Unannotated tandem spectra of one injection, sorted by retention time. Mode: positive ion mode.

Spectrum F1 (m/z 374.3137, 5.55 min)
132.9606; 118
135.1192; 145
182.1044; 168
189.1143; 114
255.1607; 118
255.2305; 999
257.2351; 193
318.8717; 146
330.1577; 177
330.1933; 145
336.8858; 135
355.1600; 190
357.1915; 111
371.8924; 125

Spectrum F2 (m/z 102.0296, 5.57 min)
81.0153; 400
84.9686; 44
88.0213; 999

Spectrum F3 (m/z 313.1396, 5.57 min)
101.0626; 421
102.0608; 450
157.0119; 227
228.1018; 216
229.0878; 244
229.1533; 276
245.0650; 521
247.0753; 361
253.0870; 319
263.0775; 999
277.9130; 365
293.9063; 241
295.2204; 290
311.1978; 280

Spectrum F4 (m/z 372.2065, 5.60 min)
135.0735; 999
162.0150; 897
162.0560; 566
163.0230; 511
166.0861; 936
181.0943; 700
190.9671; 873
193.0822; 700
227.0716; 763
254.2425; 692
263.0731; 700
268.2625; 511
287.1570; 700
350.0806; 755

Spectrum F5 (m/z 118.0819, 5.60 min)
100.0504; 194
118.0857; 999

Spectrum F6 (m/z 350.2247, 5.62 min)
140.0377; 999
175.0986; 44
225.8578; 41
341.6842; 42

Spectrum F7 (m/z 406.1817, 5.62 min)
151.0735; 225
151.1136; 227
190.1130; 231
205.9178; 234
213.1139; 209
255.8285; 268
268.0805; 225
269.1743; 277
271.1142; 229
277.1716; 225
302.1658; 213
388.1856; 999
389.1796; 564
397.0448; 236

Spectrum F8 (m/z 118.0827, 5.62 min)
99.0010; 197
101.1120; 24
118.0852; 999

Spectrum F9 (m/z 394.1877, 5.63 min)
99.0424; 947
103.0608; 826
139.0726; 741
205.0576; 826
224.0846; 818
257.1041; 826
275.1596; 715
290.2389; 921
328.9001; 637
341.1572; 999
363.8857; 697
382.0212; 792
383.7231; 887
389.1813; 637

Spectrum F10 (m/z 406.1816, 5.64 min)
107.0844; 751
217.0737; 575
223.9263; 471
227.1818; 466
257.1638; 461
263.1506; 482
287.8415; 466
292.1703; 513
347.1411; 461
351.1230; 430
356.7227; 445
367.6630; 497
370.0280; 652
388.1843; 999

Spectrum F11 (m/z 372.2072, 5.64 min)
95.0927; 705
157.0548; 513
162.0190; 999
171.9871; 352
181.0658; 518
195.0362; 433
201.1187; 427
241.1690; 417
263.0764; 454
276.1505; 352
289.1626; 342
294.8524; 401
336.8778; 486
369.9382; 395

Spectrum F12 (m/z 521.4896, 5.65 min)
89.0587; 405
95.0096; 531
302.8661; 358
323.0636; 330
335.2021; 355
394.2250; 339
433.9396; 342
433.9788; 324
451.5040; 346
463.2693; 418
498.4933; 452
507.4911; 999
507.5321; 399
509.9975; 320

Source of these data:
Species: Homo sapiens
Mass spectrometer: maXis
Sample: clinical group: healthy; material: facial skin swab; extract: ethanol-water 1:1; method: C18 reverse phase, ESI positive, maXis
Dataset: Shiseido skin samples
